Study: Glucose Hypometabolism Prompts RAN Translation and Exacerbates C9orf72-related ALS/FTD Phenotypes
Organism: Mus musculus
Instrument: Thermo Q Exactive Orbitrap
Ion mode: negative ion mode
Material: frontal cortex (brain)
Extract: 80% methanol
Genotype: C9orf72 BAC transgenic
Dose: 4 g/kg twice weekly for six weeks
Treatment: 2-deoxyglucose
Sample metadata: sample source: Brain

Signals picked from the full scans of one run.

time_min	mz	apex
7.08	131.057	2.0e5
7.08	639.140	6.1e4
7.08	508.165	4.0e4
7.08	219.101	3.2e4
7.08	267.050	2.6e4
7.10	392.069	1.5e5
7.10	400.054	7.8e4
7.10	146.082	6.6e4
7.10	303.002	4.9e4
7.10	667.219	3.8e4
7.10	293.997	3.4e4
7.10	124.007	3.1e4
7.10	218.189	3.1e4
7.10	125.044	3.0e4
7.10	579.118	2.9e4
7.12	116.928	2.1e5
7.12	409.146	1.4e5
7.12	125.900	5.6e4
7.12	350.168	5.5e4
7.12	633.122	5.3e4
7.12	300.106	5.1e4
7.12	218.112	5.0e4
7.12	167.002	4.3e4
7.12	117.929	2.7e4
7.12	449.024	2.3e4
7.14	114.936	1.1e5
7.14	441.089	4.4e4
7.16	399.138	1.9e5
7.16	167.034	5.4e4
7.16	130.082	4.4e4
7.16	119.030	3.9e4
7.16	130.126	2.3e4
7.16	322.114	2.2e4
7.19	71.025	8.3e4
7.19	221.030	4.4e4
7.19	130.083	2.6e4
7.21	131.057	3.5e5
7.21	188.056	5.4e4
7.21	413.057	3.2e4
7.21	139.007	2.6e4
7.21	203.104	2.2e4
7.23	161.009	6.1e4
7.23	201.088	3.7e4
7.23	120.996	2.8e4
7.25	226.012	3.3e5
7.25	189.004	2.2e5
7.25	292.126	6.3e4
7.25	110.958	4.9e4
7.25	222.992	4.3e4
7.25	426.162	4.3e4
7.25	181.009	3.7e4
7.25	321.046	3.5e4
7.25	303.036	2.7e4
7.25	227.006	2.4e4
7.25	130.039	2.3e4
7.27	253.031	1.5e5
7.27	209.066	9.5e4
7.27	147.066	6.4e4
7.27	336.057	2.6e4
7.29	210.983	2.1e5
7.29	352.088	1.3e5
7.29	334.078	8.0e4
7.29	728.152	7.1e4
7.29	381.031	6.5e4
7.29	304.067	5.3e4
7.29	100.012	3.5e4
7.29	172.025	2.8e4
7.29	351.104	2.4e4
7.29	128.030	2.4e4
7.29	196.061	2.4e4
7.31	85.029	2.7e5
7.31	149.045	1.9e5
7.31	125.900	6.5e4
7.31	250.057	6.3e4
7.31	382.062	5.6e4
7.31	242.064	5.3e4
7.31	322.137	2.4e4
7.31	263.012	2.2e4
7.33	347.025	3.6e5
7.33	181.072	9.0e4
7.33	175.025	4.8e4
7.33	290.945	4.1e4
7.33	197.045	2.7e4
7.33	128.040	2.4e4
7.35	364.052	1.5e5
7.35	221.089	1.3e5
7.35	121.050	4.2e4
7.35	381.078	2.6e4
7.38	365.036	2.5e5
7.38	255.012	3.3e4
7.38	337.015	2.8e4
7.40	383.046	1.8e5
7.40	148.007	7.8e4
7.40	251.041	6.0e4
7.42	122.025	1.7e5
7.42	169.062	6.1e4
7.42	229.000	4.8e4
7.42	118.014	2.7e4
7.44	256.995	2.5e4
7.46	335.143	1.1e5
7.46	340.034	1.0e5
7.46	190.072	6.0e4
7.46	352.104	2.9e4
7.46	216.087	2.7e4
7.46	141.012	2.7e4
7.46	292.031	2.6e4
7.46	273.997	2.5e4
7.48	82.954	3.3e5
7.48	256.970	1.2e5
7.48	223.020	1.1e5
7.48	237.008	5.1e4
7.48	139.999	3.9e4
7.48	258.967	3.8e4
7.48	235.034	3.0e4
7.48	221.025	2.6e4
7.50	145.014	1.7e5
7.50	84.951	1.1e5
7.50	339.983	4.3e4
7.50	387.108	4.1e4
7.50	112.012	3.8e4
7.50	167.017	2.3e4
7.53	302.099	2.4e5
7.53	256.059	9.4e4
7.53	229.996	8.1e4
7.53	304.044	4.5e4
7.53	148.033	3.9e4
7.53	256.919	3.1e4
7.53	110.036	2.7e4
7.53	282.119	2.2e4
7.53	406.084	2.2e4
7.55	122.025	1.7e5
7.55	285.085	7.2e4
7.55	280.103	6.2e4
7.55	83.014	6.1e4
7.55	173.045	5.5e4
7.55	258.056	3.7e4
7.55	102.028	2.6e4
7.57	142.051	3.0e5
7.57	220.082	1.0e5
7.57	127.004	6.9e4
7.57	269.050	6.1e4
7.57	163.061	6.0e4
7.57	130.014	4.5e4
7.57	118.023	2.9e4
7.57	364.093	2.4e4
7.59	225.098	2.6e5
7.59	201.053	1.6e5
7.59	322.060	1.3e5
7.59	365.089	9.9e4
7.59	283.078	8.9e4
7.59	314.128	8.6e4
7.59	132.982	5.9e4
7.59	203.050	5.6e4
7.59	369.133	5.0e4
7.59	163.040	4.6e4
7.59	339.146	4.4e4
7.59	240.969	3.9e4
7.59	193.072	3.8e4
7.59	355.120	3.4e4
7.59	372.093	3.3e4
7.59	228.072	3.2e4
7.59	306.033	2.8e4
7.59	384.050	2.5e4
7.59	355.016	2.4e4
7.59	206.049	2.4e4
7.59	402.140	2.4e4
7.59	188.036	2.3e4
7.61	340.070	2.4e5
7.61	222.098	1.7e5
7.61	355.067	1.5e5
7.61	285.094	3.1e4
7.61	194.997	2.7e4
7.61	391.129	2.5e4
7.61	149.043	2.4e4
7.61	347.134	2.2e4
7.63	196.028	2.0e5
7.63	122.025	1.8e5
7.63	230.047	1.3e5
7.63	322.009	6.9e4
7.63	258.075	3.9e4
7.63	339.085	3.6e4
7.63	388.036	2.8e4
7.63	158.989	2.5e4
7.63	319.076	2.3e4
7.65	124.004	8.1e4
7.65	156.005	4.8e4
7.65	100.040	4.3e4
7.65	203.023	3.5e4
7.67	192.023	9.3e4
7.67	344.111	6.3e4
7.67	141.023	3.2e4
7.69	125.900	7.0e4
7.69	132.868	4.3e4
7.69	220.996	4.1e4
7.69	134.025	2.7e4
7.72	174.992	2.1e5
7.72	352.141	9.6e4
7.72	232.924	4.1e4
7.72	149.944	3.9e4
7.72	112.015	2.6e4
7.72	283.028	2.4e4
7.72	193.024	2.3e4
7.74	390.981	2.8e4
7.74	199.072	2.6e4
7.76	170.997	1.2e5
7.76	147.946	8.3e4
7.76	173.957	5.4e4
7.76	119.030	3.7e4
7.76	174.954	3.6e4
7.76	350.109	3.6e4
7.76	141.011	3.3e4
7.76	134.865	2.3e4
7.78	352.088	1.9e5
7.78	208.934	1.1e5
7.78	156.001	1.0e5
7.78	235.953	9.1e4
7.78	209.030	7.9e4
7.78	165.040	2.9e4
7.78	347.154	2.5e4
7.78	313.931	2.4e4
7.80	225.007	7.8e4
7.80	364.158	4.7e4
7.80	119.039	4.5e4
7.80	163.025	4.3e4
7.80	467.208	4.1e4
7.80	393.101	3.3e4
7.80	407.187	3.1e4
7.80	202.026	2.4e4
7.80	328.964	2.3e4
7.80	209.012	2.2e4
7.82	131.057	2.9e5
7.82	266.085	1.9e5
7.82	345.114	1.1e5
7.82	264.108	5.8e4
7.82	427.117	5.3e4
7.82	395.116	5.0e4
7.82	225.060	4.7e4
7.82	305.023	4.4e4
7.82	210.931	4.2e4
7.82	127.897	3.6e4
7.82	283.068	3.3e4
7.82	421.100	3.2e4
7.82	192.958	3.2e4
7.82	503.103	2.9e4
7.82	401.057	2.6e4
7.84	367.014	7.5e4
7.84	407.175	4.7e4
7.84	385.025	4.6e4
7.84	328.045	4.6e4
7.84	71.025	3.8e4
7.84	170.082	3.3e4
7.84	296.073	2.6e4
7.84	276.931	2.3e4
7.84	241.217	2.2e4
7.84	288.041	2.2e4
7.84	374.992	2.2e4
7.84	269.054	2.1e4
7.86	146.082	9.0e4
7.86	289.037	8.2e4
7.86	143.046	7.1e4
7.86	217.083	5.8e4
7.86	179.955	4.5e4
7.86	274.112	4.2e4
7.86	463.013	3.1e4
7.88	271.975	9.5e4
7.88	128.072	8.1e4
7.88	272.972	4.1e4
7.90	89.046	3.2e5
7.90	233.077	1.1e5
7.90	141.019	7.1e4
7.90	185.979	5.1e4
7.90	223.009	5.0e4
7.92	381.009	8.0e4
7.92	231.036	8.0e4
7.92	172.031	6.6e4
7.94	269.979	1.9e5
7.94	298.989	1.2e5
7.94	135.027	1.1e5
7.94	222.011	8.4e4
7.94	213.004	6.2e4
7.96	293.033	2.2e5
7.96	114.024	1.6e5
7.96	925.708	1.5e5
7.96	192.998	1.3e5
7.96	177.957	1.2e5
7.96	186.692	4.3e4
7.98	287.989	3.7e5
7.98	185.012	2.6e5
8.01	277.024	2.4e5
8.01	289.985	2.0e5
8.01	261.046	4.0e4
8.03	126.998	2.1e5
8.03	211.008	1.1e5
8.03	305.085	1.0e5
8.03	310.114	9.7e4
8.03	217.011	8.7e4
8.03	184.061	4.2e4
8.05	112.999	3.2e5
8.05	207.051	2.1e5
8.05	186.976	1.8e5
8.05	290.983	1.2e5
8.05	186.054	1.1e5
8.07	280.067	1.6e5
8.07	262.989	1.3e5
8.07	300.112	1.1e5
8.07	320.103	9.8e4
8.07	133.031	9.1e4
8.09	366.963	9.3e4
8.09	121.039	7.8e4
8.09	187.001	7.5e4
8.11	213.004	3.8e4
8.11	385.024	2.6e4
8.13	122.025	2.4e5
8.13	321.099	2.2e5
8.13	125.900	1.2e5
8.13	256.059	7.6e4
8.13	367.014	6.6e4
8.13	305.023	5.6e4
8.13	446.090	2.2e4
8.15	226.012	2.4e5
8.15	256.095	1.3e5
8.15	417.146	8.5e4
8.15	372.116	8.5e4
8.15	154.947	6.5e4
8.15	310.053	5.4e4
8.17	311.098	1.6e5
8.17	364.087	9.3e4
8.17	338.118	8.2e4
8.17	228.009	7.3e4
8.17	127.003	6.4e4
8.17	182.058	4.6e4
8.19	122.025	2.0e5
8.19	96.009	8.7e4
8.19	313.095	4.9e4
8.21	275.122	2.1e5
8.21	210.983	1.6e5
8.21	365.154	1.5e5
8.21	383.046	1.3e5
8.21	157.087	9.6e4
8.21	208.934	9.0e4
8.21	215.089	7.6e4
8.21	152.035	5.2e4
8.21	196.059	5.2e4
8.21	558.213	4.9e4
8.21	247.057	4.8e4
8.21	251.041	4.1e4
8.21	173.045	3.9e4
8.21	290.051	3.5e4
8.23	137.024	1.7e5
8.23	228.000	1.5e5
8.23	249.078	1.4e5
8.23	215.993	5.7e4
8.23	153.019	5.6e4
8.23	397.098	5.0e4
8.23	235.039	4.3e4
8.23	273.038	3.9e4
8.23	241.093	3.8e4
8.23	194.906	3.4e4
8.23	248.082	3.3e4
8.23	185.118	3.1e4
8.25	365.036	1.3e5
8.25	234.033	1.1e5
8.25	252.145	8.7e4
8.25	196.073	8.2e4
8.25	161.009	5.1e4
8.25	381.009	5.0e4
8.25	308.062	4.5e4
8.25	174.954	4.1e4
8.25	109.029	4.0e4
8.25	179.045	3.2e4
8.27	287.007	4.7e4
8.27	348.029	3.8e4
8.27	100.012	3.3e4
8.27	138.987	3.0e4
8.27	97.029	2.8e4
8.27	198.090	2.5e4
8.27	382.062	2.4e4
8.29	125.900	1.0e5
8.29	686.141	1.0e5
8.29	383.136	8.9e4
8.29	89.115	6.4e4
8.29	409.110	4.7e4
8.29	156.963	4.6e4
8.29	95.025	3.9e4
8.29	140.968	3.8e4
8.29	181.009	2.9e4
8.31	211.082	2.0e5
8.31	240.969	5.4e4
8.31	155.071	4.3e4
8.31	192.958	3.8e4
8.31	189.035	3.6e4
8.31	189.040	3.0e4
8.31	242.966	3.0e4
8.31	115.051	2.8e4
8.33	201.025	2.6e5
8.33	150.002	4.7e4
8.33	315.032	3.6e4
8.33	250.056	3.4e4
8.35	308.081	3.6e5
8.35	152.023	3.3e5
